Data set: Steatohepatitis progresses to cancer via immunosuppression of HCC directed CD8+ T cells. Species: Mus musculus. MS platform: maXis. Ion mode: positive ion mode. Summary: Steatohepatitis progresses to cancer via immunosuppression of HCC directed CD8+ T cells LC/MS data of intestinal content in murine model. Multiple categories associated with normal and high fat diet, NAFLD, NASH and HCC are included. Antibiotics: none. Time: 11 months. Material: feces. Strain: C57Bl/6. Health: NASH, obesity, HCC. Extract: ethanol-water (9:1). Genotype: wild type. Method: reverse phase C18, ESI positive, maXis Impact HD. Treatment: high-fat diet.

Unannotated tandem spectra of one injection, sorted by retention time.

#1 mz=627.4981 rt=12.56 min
627.502 100
625.931 5
625.481 99
625.394 19
624.473 13
624.420 4
610.503 8
609.486 7
562.479 7
560.565 4
539.400 4
445.147 5
429.092 6
427.360 6
400.994 4
385.264 5
348.259 6
329.245 4
324.290 4
318.218 4
318.183 5
317.202 4
290.833 4
285.014 5
284.266 6
267.999 6
247.168 4
211.098 4
199.156 5
181.086 7
179.105 6
147.954 6
136.050 4
109.067 6
106.055 7
87.041 4

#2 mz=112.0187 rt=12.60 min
110.016 39
109.018 14
106.017 41
101.014 11
100.016 32
99.001 9
98.008 16
97.010 40
89.004 63
88.005 100
79.000 17

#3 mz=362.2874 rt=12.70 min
362.290 8
360.270 3
360.207 4
343.258 4
339.238 4
338.243 4
324.802 5
301.899 3
293.284 5
279.093 3
271.089 3
266.253 4
264.162 4
234.009 3
226.958 3
224.098 2
221.115 4
217.059 3
207.181 3
204.896 6
184.984 5
178.996 3
158.964 7
149.129 5
137.963 3
123.119 3
107.068 14
106.066 100
105.040 3
97.104 6
95.088 5

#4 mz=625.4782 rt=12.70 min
625.478 100
623.529 14
623.169 6
622.649 6
622.424 16
622.031 23
609.493 8
580.556 7
564.578 7
557.198 6
510.312 6
501.009 6
390.688 6
351.228 8
347.309 7
346.960 6
331.233 6
329.242 6
323.259 7
318.191 8
309.331 6
302.215 6
298.759 7
285.002 12
275.160 6
243.058 7
235.839 7
233.092 14
226.957 6
218.905 6
208.108 10
185.133 6
165.089 8
151.147 14
115.089 7
101.075 10

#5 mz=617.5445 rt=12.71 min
615.539 100
615.472 20
615.348 32
615.295 28
614.516 30
582.453 24
572.513 31
571.512 47
569.483 23
536.987 31
505.400 28
401.386 25
395.943 20
395.011 24
377.269 20
334.284 26
331.275 20
330.285 21
329.254 28
282.253 26
280.785 20
278.093 20
273.257 26
265.044 31
263.203 23
237.189 27
223.100 23
213.110 20
211.136 24
203.227 23
201.161 41
163.147 50
147.115 25
137.130 20
133.098 19
121.085 23

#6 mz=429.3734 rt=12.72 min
429.369 100
427.298 35
409.350 6
396.248 8
395.166 9
381.829 9
369.339 7
304.820 8
299.947 8
261.188 9
259.143 9
248.196 7
231.126 7
229.148 6
226.838 11
221.045 8
219.134 7
205.122 18
191.111 17
189.133 8
189.104 14
186.099 8
177.088 12
175.072 6
165.089 38
163.101 8
163.012 10
153.086 15
149.082 9
131.091 7
127.080 7
121.103 16
97.030 7
90.986 11
90.969 9
85.104 7

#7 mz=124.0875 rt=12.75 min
124.088 100
82.943 1

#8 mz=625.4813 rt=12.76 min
625.475 100
623.980 5
623.501 7
623.454 10
622.432 6
621.938 5
609.521 7
609.484 7
608.315 7
587.516 6
564.504 5
543.483 5
543.247 5
531.479 6
500.449 9
398.372 5
388.236 6
355.026 5
349.270 5
346.273 6
341.298 5
310.301 4
309.324 5
295.230 6
289.953 5
282.272 5
251.995 5
241.071 5
240.150 5
234.125 7
226.072 5
223.131 5
219.201 8
208.927 6
175.113 6
165.088 7

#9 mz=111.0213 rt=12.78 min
109.019 100
106.023 24
100.017 77
97.997 57
97.011 58
93.004 85
88.004 85
79.001 62

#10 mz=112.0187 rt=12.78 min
109.019 78
107.014 80
106.014 27
100.014 100
98.015 69
97.009 54
89.004 26
88.009 61
84.994 26
83.999 72
79.002 78

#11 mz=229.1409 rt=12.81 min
229.142 100
220.879 7
214.126 6
212.149 7
211.129 7
190.087 7
186.982 4
186.950 7
184.890 9
182.975 7
163.963 7
155.974 4
151.151 6
143.995 8
130.962 8
123.118 11
119.973 17
90.054 8

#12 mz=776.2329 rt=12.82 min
776.238 21
773.566 7
742.205 8
519.140 20
503.124 7
447.125 8
446.121 16
445.123 21
430.091 11
429.088 25
389.106 7
373.095 18
372.103 38
371.101 83
361.024 10
360.034 7
359.031 30
358.069 9
357.064 21
356.069 37
355.069 100
342.025 9
301.059 17
300.061 18
299.061 55
285.009 24
281.054 22
266.997 21
248.992 7
241.069 8
226.041 11
225.041 40
223.066 36
223.040 9
207.032 12
184.074 8

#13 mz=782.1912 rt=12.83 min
782.184 100
780.564 7
780.227 12
779.512 16
777.558 6
763.015 8
659.456 7
645.536 10
462.248 6
449.113 8
448.130 12
447.118 12
429.089 10
373.100 28
372.109 11
371.099 7
362.283 6
358.069 15
357.081 17
356.069 13
356.032 7
355.071 20
301.063 11
300.095 9
300.068 9
299.072 6
287.004 10
286.011 7
285.007 17
281.055 19
268.003 6
266.995 9
225.049 9
223.064 9
215.190 7
184.076 21

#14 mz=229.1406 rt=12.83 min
229.140 100
202.141 4
187.100 4
185.891 6
182.893 5
171.092 3
165.962 6
163.964 6
145.957 10
144.040 8
119.974 5
117.957 8
112.053 6
81.071 7

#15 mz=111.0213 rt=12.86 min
109.021 54
107.014 12
106.018 18
98.009 19
97.106 11
97.010 100
88.006 30
83.999 18

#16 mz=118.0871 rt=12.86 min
118.088 100
76.037 5

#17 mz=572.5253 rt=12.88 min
572.531 100
570.372 7
569.438 17
555.518 8
554.511 68
541.503 7
538.504 14
495.390 7
482.768 7
441.307 10
425.350 7
379.270 11
339.941 9
334.962 12
320.652 7
300.288 19
283.280 18
282.278 47
273.261 7
272.259 25
270.955 8
266.276 8
265.284 10
265.254 8
264.268 32
264.240 7
254.276 10
253.269 9
252.260 8
241.238 8
195.068 8
169.031 9
125.132 7
115.967 8
101.072 18
90.057 7

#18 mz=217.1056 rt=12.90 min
217.105 100
174.955 26
159.056 8
133.932 16
82.945 6
80.949 8

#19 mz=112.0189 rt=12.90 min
109.022 63
107.009 21
106.015 49
100.014 35
99.869 15
98.006 25
97.010 100
91.013 18
88.006 49
79.003 46

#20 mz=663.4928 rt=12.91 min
663.493 100
661.561 2
661.466 2
661.323 2
660.526 14
659.550 2
645.487 3
645.325 2
599.483 2
594.491 1
577.439 1
576.446 2
575.361 2
570.493 2
558.449 2
529.412 2
524.461 3
524.416 2
523.470 8
523.428 2
495.282 2
440.216 1
435.157 2
422.272 2
421.261 4
415.767 2
335.235 1
335.152 1
334.218 1
267.098 2
265.116 2
263.235 1
197.050 1
184.885 1
182.064 2
132.991 2

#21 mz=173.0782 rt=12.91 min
173.079 100
133.933 5

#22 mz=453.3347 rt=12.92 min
453.329 100
450.416 4
437.365 5
398.212 6
390.708 7
385.204 8
349.089 6
316.894 3
315.909 6
285.810 5
285.027 3
250.921 3
226.947 6
215.178 5
188.037 6
187.985 7
187.036 57
174.050 6
161.016 3
156.998 9
144.090 7
123.039 5
90.974 6
84.099 6

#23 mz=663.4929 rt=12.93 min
663.494 100
661.561 4
661.530 5
661.441 2
660.606 6
660.522 9
660.400 2
659.532 4
646.500 2
645.482 3
627.430 2
609.481 3
602.520 2
596.842 2
583.468 3
576.459 6
558.448 4
524.465 5
523.468 9
458.712 2
436.293 2
421.269 4
395.145 2
394.276 2
360.270 2
338.707 2
334.237 2
325.265 2
315.063 2
307.259 2
294.956 3
286.249 2
279.239 2
268.012 3
254.140 2
164.918 2

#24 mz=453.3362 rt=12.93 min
453.335 100
451.254 3
448.021 3
415.222 3
415.015 2
405.697 4
402.766 2
395.099 3
386.280 3
380.719 3
360.777 2
355.197 4
354.300 4
334.794 4
333.207 4
300.937 4
284.816 12
283.059 4
270.015 3
249.108 3
238.220 3
218.915 3
215.089 2
215.051 4
211.134 4
206.030 4
205.052 3
188.038 9
187.038 44
184.892 4
101.071 3

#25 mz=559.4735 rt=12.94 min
559.468 100
557.454 9
557.204 4
556.469 4
556.341 4
545.496 5
544.282 4
543.488 6
524.134 5
474.943 5
469.759 4
459.374 7
448.345 5
427.284 5
419.363 5
385.378 5
342.773 7
325.156 4
280.230 10
269.229 6
258.147 4
253.271 4
226.183 6
225.883 4
224.929 5
223.052 4
213.146 4
195.149 4
191.898 5
163.072 5
161.133 4
153.065 4
111.116 8
109.100 4
95.085 5
80.950 11

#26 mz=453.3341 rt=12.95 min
453.340 100
451.370 12
451.335 7
450.316 5
416.276 5
413.265 7
409.308 11
397.031 9
388.751 6
333.202 7
286.904 11
284.816 7
273.160 5
268.269 6
227.127 4
205.047 8
188.037 7
187.038 45
186.978 6
174.098 8

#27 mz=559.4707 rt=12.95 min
559.470 100
557.551 3
557.451 19
557.325 6
557.000 6
556.527 13
545.500 6
528.477 3
527.484 5
520.506 4
515.478 3
513.322 4
509.961 3
491.180 5
419.340 6
403.765 5
389.379 4
388.842 3
385.849 3
353.794 6
325.279 3
316.287 4
306.795 5
265.264 3
252.267 4
236.922 4
235.166 3
227.080 4
199.205 4
199.026 4
198.951 3
195.135 4
184.888 3
155.074 4
149.132 4
135.112 5

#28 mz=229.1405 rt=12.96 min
229.141 100
215.129 4
190.901 6
188.984 6
187.985 4
186.981 8
184.888 11
163.958 11
162.053 4
160.971 4
147.956 7
119.975 4
117.961 3

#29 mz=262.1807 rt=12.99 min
256.894 77
243.868 44
236.876 77
222.916 30
220.137 42
209.885 40
206.112 42
204.986 65
202.132 37
195.092 35
194.010 63
189.086 56
171.994 56
164.871 35
163.966 100
161.096 79
160.078 72
124.084 72
80.944 33

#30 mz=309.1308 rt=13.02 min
309.133 100
307.153 8
307.111 6
292.137 6
270.275 6
214.992 8
198.101 6
162.993 9
82.947 9
80.949 11

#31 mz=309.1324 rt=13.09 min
309.131 100
307.254 11
307.195 12
263.985 6
263.254 8
223.100 11
184.888 22
176.979 5
163.090 14
144.975 8
123.079 10
90.977 40
80.949 24

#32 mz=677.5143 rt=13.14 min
677.512 100
675.515 6
675.410 2
675.282 3
661.611 2
660.334 3
650.542 3
610.482 2
607.475 2
591.489 2
590.465 4
589.518 2
583.489 2
577.513 2
559.491 2
558.496 2
534.519 2
436.286 3
435.289 8
435.214 2
417.181 3
373.326 3
356.928 3
352.283 2
348.256 4
344.260 2
344.126 2
337.256 2
327.349 2
284.810 2
239.053 4
164.039 4
161.134 2
133.086 2
131.091 2
101.073 5

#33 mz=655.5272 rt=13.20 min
655.521 100
653.519 61
653.372 29
652.585 17
652.502 22
637.536 47
621.355 21
598.449 14
584.426 15
550.481 26
533.850 22
505.098 16
485.345 19
414.301 19
413.237 19
378.807 19
355.263 19
346.258 17
326.266 16
311.321 20
308.256 49
295.238 17
265.281 14
251.236 23
236.133 21
200.126 16
199.036 16
181.158 16
180.985 19
170.090 16
159.002 13
147.067 16
143.143 15
137.131 16
123.115 14
82.945 15

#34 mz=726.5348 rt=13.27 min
726.534 64
724.847 4
724.534 6
723.591 7
723.486 4
722.566 5
720.010 4
685.429 4
683.462 5
682.487 8
682.466 9
681.475 23
639.534 4
585.473 6
584.496 4
547.405 5
475.281 4
447.332 3
438.285 4
428.294 4
414.334 4
413.330 12
361.394 4
355.209 4
281.050 3
267.268 7
247.167 4
233.167 6
224.961 3
184.076 4
133.069 5
129.057 6
120.094 9
119.087 100
105.048 5
104.064 4

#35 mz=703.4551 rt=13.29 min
703.458 100
701.538 19
701.475 12
700.995 7
700.533 6
699.569 6
670.868 5
660.439 4
648.464 5
635.534 5
594.443 4
584.519 6
570.380 5
561.484 6
560.464 6
529.413 6
421.288 6
373.273 7
371.373 7
359.028 4
356.260 5
355.264 10
339.287 6
339.260 7
338.258 4
327.839 7
305.092 4
303.139 8
267.248 7
241.178 5
237.119 8
236.934 4
225.026 7
186.078 6
156.101 5
111.118 5

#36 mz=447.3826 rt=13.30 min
447.381 100
445.306 3
445.243 6
437.016 4
430.376 11
430.328 3
429.371 31
429.328 4
401.380 12
373.333 3
341.185 4
303.229 6
277.295 4
213.146 3
205.126 11
191.103 7
181.087 3
177.127 4
166.093 3
165.090 90
164.076 4
164.062 4
163.076 13
159.114 4
153.089 3
141.162 3
139.074 10
135.082 18
134.104 3
131.085 5
123.858 5
122.074 3
110.102 3
108.089 4
90.978 5
79.060 4

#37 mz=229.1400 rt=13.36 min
229.141 100
206.975 6
189.112 9
186.978 6
185.986 4
184.887 11
163.966 17
159.966 6
149.070 7
148.090 5
146.957 7
145.955 12
139.982 5
129.974 13
128.962 4
115.982 7
90.976 12

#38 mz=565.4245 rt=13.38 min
565.424 100
563.431 9
562.405 14
546.500 6
545.500 9
544.500 12
520.927 5
503.414 5
465.449 4
405.376 14
402.058 4
393.420 4
391.391 5
387.352 7
353.241 4
331.250 10
330.843 5
330.254 17
329.160 5
311.289 5
310.306 15
299.307 6
284.832 5
282.282 16
281.296 5
264.271 9
258.155 23
252.281 6
226.954 6
191.100 7
181.084 4
173.094 24
148.862 5
146.103 4
135.120 7
107.090 5

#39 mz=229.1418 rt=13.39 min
229.141 100
213.109 5
189.115 3
187.981 3
184.890 5
182.892 4
181.973 6
163.968 4
149.075 4
147.952 4
145.956 24
141.983 3
138.907 4
135.971 5
119.978 5
80.946 3

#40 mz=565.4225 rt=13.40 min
563.444 48
563.375 36
562.478 56
562.343 38
546.497 48
545.492 64
544.506 83
530.994 50
419.785 58
410.264 41
405.369 48
394.413 73
393.396 50
373.391 38
351.364 36
331.257 55
327.330 62
311.322 39
310.312 92
309.318 36
299.309 58
283.284 58
282.276 88
277.218 36
265.265 50
264.269 62
264.238 41
258.158 100
230.870 38
173.122 44
173.091 61
168.031 35
158.964 35
141.126 45
137.132 38
135.117 36
